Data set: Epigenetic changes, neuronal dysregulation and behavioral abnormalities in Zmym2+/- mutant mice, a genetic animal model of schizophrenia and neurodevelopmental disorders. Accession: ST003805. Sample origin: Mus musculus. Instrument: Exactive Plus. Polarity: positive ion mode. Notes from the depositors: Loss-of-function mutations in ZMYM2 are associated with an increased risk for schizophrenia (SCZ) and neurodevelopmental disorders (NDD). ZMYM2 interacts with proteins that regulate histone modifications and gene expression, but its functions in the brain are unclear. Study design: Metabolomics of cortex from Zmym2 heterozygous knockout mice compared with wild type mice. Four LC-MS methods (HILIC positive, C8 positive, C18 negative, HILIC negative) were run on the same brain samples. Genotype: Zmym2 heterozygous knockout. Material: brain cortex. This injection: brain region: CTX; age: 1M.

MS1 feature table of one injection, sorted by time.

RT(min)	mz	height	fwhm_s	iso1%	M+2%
9.76	596.561	3.1e5	3	36	-
9.76	612.592	2.3e5	4	51	-
9.76	646.577	2.0e5	3	-	-
9.76	660.592	8.9e4	4	-	-
9.76	950.642	7.6e4	5	-	-
9.76	617.491	7.4e4	2	-	-
9.76	432.281	7.3e4	5	-	-
9.77	581.551	4.8e5	4	36	-
9.77	553.460	3.2e5	9	34	-
9.77	563.541	1.1e5	4	-	-
9.77	894.628	1.0e5	4	-	-
9.77	851.641	9.7e4	4	-	-
9.77	859.681	7.5e4	5	-	-
9.77	837.147	7.2e4	2	-	-
9.77	603.532	6.4e5	4	43	16
9.77	907.620	1.1e5	6	-	-
9.78	923.607	4.0e5	6	-	-
9.78	920.643	2.1e5	4	68	-
9.78	598.577	1.4e5	4	-	-
9.78	830.604	1.0e5	5	71	-
9.78	647.580	9.6e4	4	-	-
9.78	240.268	8.6e4	4	-	-
9.78	701.411	7.9e4	13	-	-
9.78	651.533	2.4e5	4	39	-
9.78	854.604	1.3e5	3	43	-
9.78	866.589	9.5e4	6	-	-
9.78	998.289	7.8e4	3	-	-
9.78	903.653	1.5e5	3	78	-
9.78	656.596	1.2e5	3	-	-
9.79	426.319	1.4e5	4	57	-
9.80	252.045	2.2e5	11	-	-
9.80	653.548	1.2e5	3	-	-
9.80	858.679	1.1e5	6	-	-
9.80	858.525	1.1e5	12	-	-
9.80	925.613	7.8e4	5	-	-
9.80	878.665	9.1e4	2	-	-
9.81	676.536	1.9e5	3	-	-
9.81	818.695	9.0e4	3	-	-
9.81	385.273	7.4e4	3	-	-
9.81	684.592	1.4e5	3	45	-
9.81	421.335	1.3e5	36	-	-
9.82	816.689	7.2e5	5	-	-
9.82	670.577	2.8e5	3	51	-
9.82	569.433	9.7e4	6	-	-
9.82	556.530	8.3e4	6	-	-
9.82	828.587	2.8e5	4	54	-
9.82	780.668	1.7e5	4	62	-
9.82	850.567	1.1e5	7	-	-
9.82	675.532	4.4e5	3	-	-
9.82	744.590	3.0e5	4	52	-
9.82	836.632	1.8e5	3	44	-
9.82	413.266	1.4e5	9	-	-
9.82	949.623	8.7e4	4	-	-
9.83	669.543	4.8e5	3	46	-
9.83	800.617	3.9e5	5	54	-
9.83	817.693	3.2e5	3	-	-
9.83	691.506	8.7e4	3	-	-
9.83	732.648	8.1e4	4	-	-
9.83	854.650	7.7e4	3	-	-
9.83	678.602	1.2e5	3	48	-
9.83	804.263	9.0e4	4	68	-
9.84	664.587	3.5e5	3	-	-
9.84	845.675	1.9e5	4	-	-
9.84	835.626	1.3e5	7	-	-
9.84	922.770	1.0e5	6	64	-
9.84	660.568	9.5e4	2	-	-
9.84	342.308	8.5e4	4	-	-
9.84	626.499	7.9e4	26	-	-
9.85	661.517	5.4e5	3	46	14
9.85	604.602	4.0e5	4	38	-
9.85	677.548	2.1e5	3	48	-
9.85	623.560	7.3e4	3	-	-
9.85	655.566	7.2e4	4	-	-
9.85	864.645	5.3e5	5	53	-
9.85	908.649	4.7e5	3	61	17
9.85	952.612	2.4e5	2	66	-
9.85	577.480	1.2e5	4	47	-
9.85	748.583	7.8e4	5	-	-
9.85	692.655	7.3e4	4	-	-
9.86	623.616	5.8e5	4	22	-
9.86	824.697	5.2e5	3	55	15
9.86	804.647	2.8e5	4	-	-
9.86	627.532	2.5e5	3	36	-
9.86	695.558	4.8e5	3	47	-
9.86	605.549	2.8e5	4	52	-
9.86	744.635	1.4e5	7	-	-
9.86	930.633	1.1e5	4	49	-
9.86	686.608	1.1e5	4	-	-
9.86	339.289	4.1e5	4	23	-
9.86	851.591	8.9e4	1	-	-
9.87	636.592	1.5e5	3	45	-
9.87	572.525	3.2e5	7	40	-
9.87	704.619	2.6e5	3	64	-
9.87	622.577	2.5e5	3	47	26
9.87	855.690	1.8e5	2	47	-
9.87	805.650	1.6e5	3	-	-
9.87	926.659	1.4e5	4	-	-
9.87	745.638	8.7e4	5	-	-
9.87	512.468	8.3e4	7	-	-
9.87	486.415	7.7e4	31	-	-
9.87	754.619	7.4e4	10	-	-
9.88	690.603	6.9e5	3	55	12
9.88	936.655	2.8e5	5	-	-
9.88	672.592	2.5e5	4	49	-
9.88	302.269	1.7e5	288	-	-
9.88	660.592	1.5e5	3	-	-
9.88	498.415	1.5e5	293	-	-
9.88	784.664	1.5e5	5	-	-
9.88	929.634	1.3e5	3	-	-
9.88	890.663	1.3e5	3	-	-
9.88	638.607	1.0e5	4	-	-
9.88	514.410	9.9e4	9	-	-
9.88	361.273	9.8e4	3	-	-
9.88	467.373	9.3e4	17	-	-
9.88	886.744	9.3e4	2	-	-
9.88	696.503	8.8e4	21	-	-
9.88	681.614	8.8e4	3	-	-
9.88	365.305	8.4e4	17	-	-
9.88	514.447	8.0e4	18	-	-
9.88	612.519	7.9e4	32	-	-
9.88	624.520	7.9e4	6	-	-
9.88	389.305	7.5e4	2	-	-
9.88	598.504	7.4e4	22	-	-
9.88	759.653	7.3e4	8	-	-
9.88	918.660	4.6e5	3	50	-
9.88	912.643	2.7e5	3	70	21
9.88	646.576	2.3e5	3	50	-
9.88	963.690	9.7e4	2	-	-
9.88	269.211	9.1e4	9	-	-
9.88	612.484	7.6e4	24	-	-
9.89	666.639	4.3e5	3	53	-
9.89	782.568	1.9e5	20	-	-
9.89	607.566	1.1e5	4	-	-
9.89	444.368	9.6e4	7	-	-
9.89	839.700	8.8e4	2	-	-
9.89	554.479	8.1e4	23	-	-
9.90	935.652	4.9e5	5	-	-
9.90	847.666	1.5e5	2	125	-
9.90	612.556	1.2e5	3	-	-
9.90	937.657	1.0e5	4	-	-
9.90	920.668	9.1e4	3	-	-
9.90	934.628	7.5e4	5	-	-
9.90	706.682	1.6e5	4	57	-
9.90	832.704	1.6e5	4	-	-
9.90	962.686	1.6e5	3	-	-
9.90	598.540	1.5e5	11	45	-
9.90	756.633	1.3e5	6	55	-
9.90	458.384	9.5e4	5	-	-
9.90	568.493	8.4e4	21	-	-
9.90	986.648	7.2e4	5	-	-
9.90	785.668	8.0e4	9	-	-
9.91	632.625	1.7e5	3	-	-
9.91	770.606	8.2e4	4	-	-
9.91	672.618	2.8e5	5	25	-
9.92	686.583	1.6e5	4	-	-
9.92	456.404	1.2e5	292	-	-
9.93	816.702	4.0e5	4	33	-
9.93	653.548	1.2e5	5	-	-
9.93	528.462	7.1e4	17	-	-
9.93	774.637	3.2e5	4	50	-
9.93	754.572	2.3e5	3	51	-
9.93	855.712	2.2e5	5	32	-
9.93	662.542	2.0e5	5	-	-
9.93	800.697	2.0e5	4	-	-
9.93	680.619	1.7e5	6	53	-
9.93	776.557	1.5e5	5	46	-
9.93	888.644	1.2e5	3	-	-
9.93	824.618	1.1e5	4	57	-
9.93	798.637	1.1e5	6	39	-
9.93	658.588	9.9e4	8	-	-
9.93	465.467	9.2e4	4	-	-
9.93	482.493	8.5e4	6	-	-
9.93	687.587	8.3e4	5	-	-
9.93	747.610	7.2e4	3	-	-
9.94	666.603	4.8e5	5	45	15
9.95	671.558	5.4e5	4	51	10
9.95	687.533	8.3e4	3	-	-
9.95	657.586	4.1e5	8	-	-
9.95	778.659	1.7e5	4	-	-
9.95	677.512	9.6e4	4	-	-
9.95	661.538	4.8e5	5	-	-
9.95	822.679	4.8e5	4	44	-
9.96	793.555	1.0e5	5	-	-
9.96	624.628	1.1e5	4	-	-
9.96	646.610	9.1e4	3	-	-
9.97	830.604	3.3e5	3	46	29
9.97	852.589	1.1e5	3	64	-
9.97	806.569	7.7e4	26	-	-
9.98	914.633	1.3e5	3	59	-
9.98	686.439	7.4e4	6	-	-
9.98	868.679	5.3e5	5	61	19
9.98	936.617	3.4e5	3	67	23
9.98	810.633	3.3e5	3	40	-
9.98	930.600	1.1e5	3	58	-
9.98	603.496	7.6e4	7	-	-
9.99	790.676	3.8e5	3	51	18
9.99	827.700	1.4e5	4	-	-
9.99	442.389	1.3e5	288	-	-
9.99	376.342	1.0e5	6	-	-
10.00	800.653	3.9e5	4	41	-
10.00	892.684	3.3e5	2	56	-
10.00	484.399	1.3e5	293	-	-
10.00	596.489	1.1e5	11	-	-
10.00	793.616	1.0e5	2	55	-
10.00	781.591	5.7e5	5	-	-
10.00	803.671	4.4e5	5	-	-
10.00	651.648	1.9e5	3	25	-
10.00	796.554	9.3e4	3	-	-
10.00	377.268	9.2e4	34	-	-
10.00	887.548	9.1e4	6	80	-
10.00	500.431	7.4e4	24	-	-
10.01	584.489	7.3e4	23	-	-
10.01	802.570	4.1e5	6	53	-
10.01	388.342	1.0e5	264	-	-
10.02	843.739	6.0e5	3	50	19
10.02	650.644	4.2e5	3	-	-
10.02	690.636	9.4e4	5	-	-
10.02	668.655	3.1e5	4	48	-
10.02	632.633	2.1e5	4	49	-
10.02	894.693	9.4e4	4	-	-
10.02	671.601	9.1e4	4	-	-
10.02	896.651	8.1e4	4	75	-
10.03	919.657	2.1e5	4	43	-
10.03	902.667	1.6e5	4	67	-
10.03	804.674	1.5e5	5	-	-
10.03	416.374	7.9e4	237	-	-
10.03	854.697	4.3e5	5	-	-
10.03	621.629	1.1e5	4	-	-
10.03	770.650	1.1e5	9	56	-
10.03	824.652	1.0e5	5	-	-
10.03	856.678	3.7e5	4	61	-
10.04	587.546	1.2e5	29	-	-
10.04	848.272	1.0e5	2	71	47
10.04	670.598	2.0e5	6	-	-
10.05	841.649	1.3e5	4	-	-
10.05	939.286	8.0e4	3	-	-
10.05	938.287	7.8e4	2	-	-
10.05	666.639	1.4e5	4	34	-
10.05	618.618	1.3e5	3	57	-
10.05	858.684	7.5e4	4	-	-
10.06	636.629	4.0e5	3	50	-
10.06	658.611	3.6e5	3	49	-
10.06	839.716	2.3e5	4	28	-
10.06	603.532	1.2e5	4	41	-
10.06	676.660	7.8e4	3	-	-
10.07	685.412	3.4e5	3	49	14
10.07	669.441	1.9e5	3	39	-
10.07	840.645	1.7e5	5	-	-
10.07	688.621	1.4e5	4	-	-
10.07	716.651	7.4e4	4	-	-
10.07	821.644	2.5e5	4	63	-
10.07	586.540	1.9e5	20	-	-
10.07	591.496	1.3e5	10	-	-
10.08	866.697	2.6e5	3	24	-
10.08	583.566	1.9e5	3	37	-
10.08	605.548	2.6e5	4	46	-
10.09	824.697	2.1e5	3	53	19
10.09	828.585	1.6e5	4	50	-
10.09	614.608	1.0e5	3	-	-
10.09	653.564	7.2e4	2	-	-
10.10	607.566	4.6e5	5	47	12
10.10	806.604	3.2e5	4	50	-
10.10	880.665	1.0e5	3	-	-
10.10	826.669	8.2e4	4	-	-
10.11	656.619	3.2e5	6	47	-
10.11	837.643	1.5e5	3	59	-
10.12	663.532	2.0e5	6	-	-
10.12	746.605	7.2e4	6	52	-
10.12	553.460	3.0e5	105	-	-
10.13	697.575	7.2e4	7	-	-
10.14	642.604	7.2e5	6	45	10
10.14	880.679	1.3e5	3	52	-
10.14	894.667	1.0e5	3	-	-
10.14	922.659	9.8e4	3	-	-
10.14	664.536	8.1e4	6	-	-
10.15	367.321	1.4e5	4	25	-
10.15	852.666	2.2e5	3	44	23
10.15	817.707	6.4e5	4	23	-
10.15	479.483	2.1e5	5	-	-
10.16	863.660	1.2e5	9	-	-
10.16	501.464	1.7e5	5	-	-
10.16	687.554	8.7e4	9	-	-
10.17	629.549	7.0e5	4	45	-
10.17	802.633	3.1e5	5	57	20
10.17	624.593	3.0e5	4	-	-
10.17	339.289	2.7e5	4	26	-
10.17	496.509	2.3e5	6	44	-
10.17	682.599	1.5e5	8	47	-
10.17	638.609	1.3e5	4	56	-
10.17	679.564	3.6e5	3	45	-
10.17	841.717	1.4e5	4	-	-
10.17	869.608	9.3e4	4	-	-
10.17	268.300	7.2e4	4	-	-
10.18	674.609	1.9e5	3	55	-
10.18	934.650	1.3e5	4	71	-
10.18	640.624	1.1e5	5	-	-
10.18	389.305	7.6e4	3	-	-
10.18	758.222	5.5e5	3	72	59
10.18	951.639	2.5e5	4	58	-
10.18	645.523	1.2e5	4	59	-
10.18	625.597	1.2e5	3	-	-
10.18	890.586	9.1e4	5	61	-
10.18	695.537	7.9e4	3	-	-
10.19	868.605	1.9e5	5	-	-
10.19	786.681	1.2e5	7	49	-
10.19	791.638	9.3e4	6	-	-
10.19	723.591	7.9e4	3	-	-
10.19	631.564	3.4e5	4	48	-
10.20	609.582	1.6e5	4	48	-
10.20	810.639	1.5e5	5	55	-
10.20	681.579	1.3e5	4	-	-
10.20	772.622	1.3e5	5	56	29
10.22	673.574	7.3e5	6	-	-
10.22	668.619	4.8e5	6	-	-
10.22	826.713	3.1e5	4	55	-
10.22	852.687	1.0e5	3	-	-
10.22	675.581	8.7e4	5	-	-
10.22	584.562	2.4e5	5	39	-
10.22	864.661	8.2e4	7	48	-
10.23	669.623	2.5e5	5	24	-
10.23	689.548	1.3e5	5	55	-
10.23	674.578	3.3e5	6	-	-
10.23	682.635	1.4e5	5	-	-
10.23	828.647	1.3e5	4	56	-
10.23	977.654	9.5e4	4	59	-
10.24	892.677	3.6e5	4	59	34
10.24	872.639	2.4e5	6	58	-
10.24	589.516	1.5e5	4	47	-
10.24	822.683	7.6e4	5	52	-
10.24	598.578	7.4e4	5	61	-
10.24	688.599	1.4e5	3	-	-
10.25	656.566	9.6e4	3	-	-
10.26	522.525	3.4e5	5	-	-
10.26	655.564	2.7e5	5	-	-
10.26	632.634	2.6e5	3	47	-
10.27	832.679	1.2e5	5	55	-
10.27	505.499	1.2e5	5	41	-
10.28	817.716	3.1e5	4	47	15
10.28	527.480	1.5e5	6	35	-
10.28	856.724	3.8e5	6	59	19
10.28	450.157	1.4e5	250	-	-
10.28	523.528	1.3e5	5	-	-
10.29	600.557	3.2e5	9	42	-
10.29	605.512	1.9e5	7	40	-
10.29	838.714	1.2e5	7	-	-
10.30	817.654	1.1e5	7	-	-
10.30	621.487	7.1e4	6	-	-
10.30	782.604	2.0e5	4	54	-
10.31	705.544	1.7e5	7	51	27
10.31	804.586	9.3e4	3	51	-
10.32	689.570	6.1e5	7	45	11
10.32	698.629	2.3e5	7	54	-
10.32	626.573	9.7e4	9	-	-
10.32	699.590	3.5e5	5	51	14
10.32	694.635	2.1e5	5	53	-
10.32	850.711	9.2e4	4	59	-
10.32	852.648	7.6e4	3	-	-
10.33	804.684	2.2e5	5	53	22
10.33	916.675	9.1e4	3	60	-
10.35	510.525	2.2e5	7	-	-
10.35	493.498	1.4e5	6	-	-
10.35	674.642	1.2e5	3	-	-
10.35	561.361	1.1e5	5	-	-
10.35	554.463	1.0e5	33	-	-
10.35	652.660	9.3e4	5	51	-
10.37	859.699	7.0e5	4	32	-
10.37	808.620	2.3e5	5	46	19
10.37	515.480	1.8e5	7	-	-
10.37	828.686	1.0e5	5	39	-
10.37	830.601	9.9e4	5	52	-
10.37	920.711	1.5e5	4	-	-
10.37	880.677	1.1e5	4	67	-
10.37	831.703	9.9e4	4	-	-
10.37	511.528	7.9e4	7	-	-
10.38	788.649	2.7e5	5	-	-
10.38	548.538	2.0e5	5	-	-
10.39	823.664	3.3e5	3	49	-
10.39	921.714	1.0e5	4	-	-
10.39	830.699	1.9e5	6	-	-
10.39	553.496	9.4e4	5	-	-
10.39	723.591	7.6e4	3	-	-
10.40	840.727	1.6e5	4	55	-
10.40	789.654	1.2e5	5	-	-
10.40	852.729	7.3e4	6	-	-
10.40	838.714	2.5e5	5	55	-
10.40	862.711	3.9e5	3	54	19
10.41	843.669	1.6e5	5	-	-
10.42	744.593	1.6e5	3	-	-
10.42	884.711	1.0e5	4	-	-
10.42	758.608	8.1e4	4	69	-
10.42	749.550	1.1e5	3	59	-
10.43	849.676	1.2e5	4	-	-
10.43	923.827	8.9e4	4	60	-
10.43	745.596	8.3e4	4	44	-
10.43	860.639	8.1e4	5	73	-
10.44	945.810	2.6e5	4	59	24
10.44	897.714	8.2e4	3	-	-
10.45	449.154	5.3e5	251	-	-
10.45	614.572	2.1e5	20	-	-
10.45	503.480	1.3e5	4	37	-
